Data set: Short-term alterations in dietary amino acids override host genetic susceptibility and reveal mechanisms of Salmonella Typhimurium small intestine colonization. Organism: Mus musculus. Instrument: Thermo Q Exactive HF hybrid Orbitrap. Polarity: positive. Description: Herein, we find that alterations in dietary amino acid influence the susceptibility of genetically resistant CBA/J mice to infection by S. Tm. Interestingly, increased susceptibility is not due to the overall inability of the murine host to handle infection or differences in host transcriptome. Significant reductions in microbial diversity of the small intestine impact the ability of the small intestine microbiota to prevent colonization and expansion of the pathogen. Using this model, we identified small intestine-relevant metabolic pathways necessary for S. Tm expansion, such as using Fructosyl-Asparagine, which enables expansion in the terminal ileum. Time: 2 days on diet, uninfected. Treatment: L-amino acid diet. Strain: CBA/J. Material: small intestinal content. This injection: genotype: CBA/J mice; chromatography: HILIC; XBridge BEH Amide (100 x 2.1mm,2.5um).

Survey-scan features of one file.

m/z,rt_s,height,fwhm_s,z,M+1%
307.1651,332,4.5e5,5,1,19
374.8085,332,4.4e5,5,1,6
311.1600,332,1.1e6,8,-,-
458.7698,332,8.8e5,5,-,-
170.0578,333,5.7e5,4,1,7
182.0579,334,2.8e6,4,1,7
104.0529,335,5.6e5,1,-,-
157.0455,335,9.6e5,4,1,9
145.1053,336,1.5e6,5,1,6
225.9700,336,2.2e6,3,1,5
513.2992,337,3.6e6,6,1,27
104.0529,337,1.4e6,5,1,6
151.0617,337,1.3e6,5,1,8
119.0832,337,4.5e5,3,-,-
203.1391,337,1.4e6,2,-,-
684.3559,338,8.0e5,7,1,33
273.1209,338,6.7e5,3,1,13
226.1550,338,3.8e6,6,-,-
278.0649,338,6.9e5,3,1,11
140.0682,338,5.1e5,4,-,-
261.0417,338,4.9e5,4,-,-
552.2300,338,4.6e5,4,-,-
203.1391,338,2.4e6,1,-,-
262.0687,339,4.8e5,3,-,-
323.1114,339,1.0e6,3,1,14
771.3670,339,9.5e5,4,2,92
324.1319,340,7.3e5,3,1,15
722.3118,340,7.0e5,5,1,35
312.1318,340,1.1e6,3,1,11
213.1234,340,8.0e5,5,1,11
338.1474,340,5.4e5,3,1,13
494.8115,340,8.5e5,1,-,-
497.1531,340,4.8e5,3,1,27
257.0533,340,1.2e6,4,1,10
106.0863,340,9.0e5,4,-,-
298.1162,340,4.8e5,2,-,-
296.1606,341,7.1e5,6,-,-
233.1496,341,1.4e6,5,1,11
255.1451,341,6.5e5,4,1,13
370.1738,341,4.5e5,2,1,19
262.1186,342,5.7e5,4,1,12
332.2178,342,1.2e6,4,1,16
494.8116,342,8.4e5,1,-,-
304.1866,343,1.2e6,5,1,14
204.1231,343,1.1e6,4,1,9
229.1184,343,8.7e5,4,-,-
247.1288,343,6.8e5,4,1,12
360.2126,343,6.2e5,6,-,-
283.1400,343,7.9e5,7,1,14
389.2392,343,5.9e5,7,1,21
403.2549,343,2.0e6,4,1,20
218.1136,343,1.2e6,3,1,9
201.0870,343,8.8e5,4,-,-
260.1604,343,5.1e5,7,1,14
409.2444,344,2.8e6,4,1,21
264.1342,344,1.1e6,3,1,13
223.1077,344,1.0e6,4,-,-
176.1281,344,1.3e6,1,-,-
494.8114,344,9.4e5,1,-,-
668.4338,344,8.6e5,7,-,-
291.1630,344,6.2e5,5,2,30
340.1025,344,2.4e6,4,1,15
162.0761,344,1.7e6,12,-,-
359.2285,344,1.6e6,4,1,18
558.1862,344,1.4e6,3,1,28
104.0707,344,1.4e6,1,-,-
170.1627,344,1.3e6,1,-,-
286.1396,344,1.1e6,4,-,-
533.3255,344,1.0e6,7,-,-
346.1971,344,6.3e5,6,-,-
189.0870,345,2.4e6,4,1,10
281.1495,345,2.1e6,4,1,14
286.1760,345,1.0e6,10,1,18
544.3114,345,8.6e5,5,-,-
290.1497,345,8.4e5,4,-,-
505.1927,345,7.1e5,4,1,26
498.2882,345,7.0e5,6,1,33
630.3083,345,5.7e5,4,1,28
535.0894,345,5.2e5,6,-,-
138.0662,345,4.4e5,6,-,-
130.0499,345,1.3e6,4,-,-
274.1760,345,8.9e5,9,1,16
144.0656,345,4.7e5,4,-,-
138.0550,346,1.8e6,1,-,-
208.0638,346,1.7e6,4,-,-
168.0657,346,1.1e6,4,1,8
440.1120,346,6.6e5,5,1,27
376.1236,346,1.4e6,4,-,-
190.1074,346,5.2e5,5,-,-
615.2775,346,2.2e6,6,1,31
176.1282,346,2.1e6,4,-,-
243.1339,346,1.5e6,4,-,-
498.1371,346,1.3e6,5,-,-
262.1284,346,1.3e6,4,1,13
615.2887,346,1.1e6,7,-,-
514.1602,346,9.1e5,4,1,30
261.1444,346,3.3e6,4,1,12
104.0707,346,1.6e6,3,-,-
273.1079,346,1.0e6,4,1,18
384.1147,346,1.0e6,4,1,20
155.0928,346,9.9e5,6,1,12
264.1077,346,8.1e5,4,-,-
170.6032,346,7.9e5,4,-,-
227.1026,346,7.0e5,6,-,-
219.0976,346,6.6e5,5,-,-
272.1602,346,6.5e5,5,1,22
413.1413,346,4.6e5,4,-,-
205.0819,346,4.5e5,4,-,-
171.7375,347,8.3e5,3,-,-
268.0927,347,5.7e5,4,-,-
148.0968,347,5.3e5,6,-,-
170.6007,347,4.4e5,4,-,-
272.1433,347,3.3e6,5,-,-
224.0778,347,1.1e6,4,-,-
326.0868,347,5.1e5,3,-,-
111.1477,347,6.4e5,4,-,-
259.0924,347,1.6e6,4,-,-
241.1546,348,3.2e6,4,1,15
245.1496,348,7.9e5,5,-,-
356.1548,348,7.5e5,4,-,-
143.0816,348,1.7e6,3,1,9
618.7985,348,1.1e6,4,2,73
519.1156,348,9.6e5,4,1,20
127.0389,348,8.9e5,4,-,-
276.1580,349,1.0e6,4,-,-
267.1338,349,6.2e5,6,1,18
102.1278,349,5.5e5,219,-,-
143.0816,349,1.6e6,2,-,-
246.1336,349,8.5e5,4,1,12
115.0865,349,5.0e5,7,-,-
271.1223,349,7.6e5,5,-,-
404.1862,349,4.9e5,5,-,-
494.8116,350,7.9e5,2,-,-
325.0529,350,2.9e6,4,1,13
122.0712,350,9.9e5,2,-,-
341.0268,350,6.0e5,4,1,15
279.1339,350,9.6e5,15,-,-
122.0712,351,1.1e6,4,1,7
402.1605,351,1.8e6,11,-,-
209.1034,351,1.4e6,4,1,9
221.0921,352,7.4e5,8,-,-
423.0897,352,7.7e5,7,-,-
74.0964,352,3.6e6,1,-,-
494.8116,352,1.2e6,1,-,-
102.0914,353,1.1e6,10,-,-
146.1289,353,7.7e5,6,1,8
153.1585,353,2.3e6,2,-,-
407.1159,353,2.3e6,7,1,15
494.8114,354,8.7e5,1,-,-
228.1456,356,1.5e6,2,-,-
494.8116,356,9.6e5,1,-,-
901.4120,356,7.3e5,7,1,50
262.1186,356,4.5e5,6,1,14
494.8116,357,1.3e6,1,-,-
228.1456,358,2.1e6,4,1,10
165.0548,359,1.3e6,1,-,-
136.0758,359,2.4e6,1,-,-
486.2921,359,5.6e5,8,1,21
923.3939,359,4.8e5,7,1,55
508.2742,359,4.4e5,5,1,25
168.0656,360,1.2e6,7,1,9
175.0714,360,7.9e5,4,1,8
494.8115,360,6.8e5,1,-,-
153.1584,360,3.3e6,3,-,-
126.1364,361,3.3e6,2,-,-
86.0605,361,3.1e6,6,1,5
103.0867,361,2.0e6,6,1,5
189.1234,361,1.8e6,8,-,-
223.1077,361,9.8e5,6,1,12
245.0743,361,5.6e5,6,-,-
147.0441,361,1.1e6,2,-,-
340.1025,362,4.9e5,6,1,19
114.0662,362,4.4e5,7,-,-
283.1229,362,2.9e6,5,-,-
434.1889,362,1.2e6,5,-,-
147.0441,362,1.8e6,1,-,-
138.1026,363,1.0e6,2,-,-
74.0964,363,3.1e6,4,-,-
119.0491,363,2.1e6,1,1,10
150.0774,363,1.3e6,5,-,-
204.0632,363,6.4e5,4,1,9
389.2392,363,4.5e5,7,1,20
409.2444,363,6.9e5,9,1,31
213.1234,363,9.3e5,7,-,-
283.1168,363,4.8e5,5,-,-
286.1760,364,7.6e5,14,-,-
95.0494,364,7.6e5,3,1,11
119.0491,364,2.1e6,1,-,-
147.0441,364,2.1e6,2,1,9
91.0545,364,1.3e6,6,1,8
306.1446,364,8.4e5,6,1,19
490.2870,364,6.1e5,6,1,26
512.2691,364,5.8e5,5,-,-
281.1495,364,5.2e5,7,1,17
403.2550,364,1.6e6,5,1,18
349.1392,364,8.7e5,8,-,-
401.2393,364,7.5e5,9,-,-
425.2368,364,6.9e5,7,1,23
224.1393,364,4.7e5,7,-,-
331.1974,364,4.6e5,7,1,14
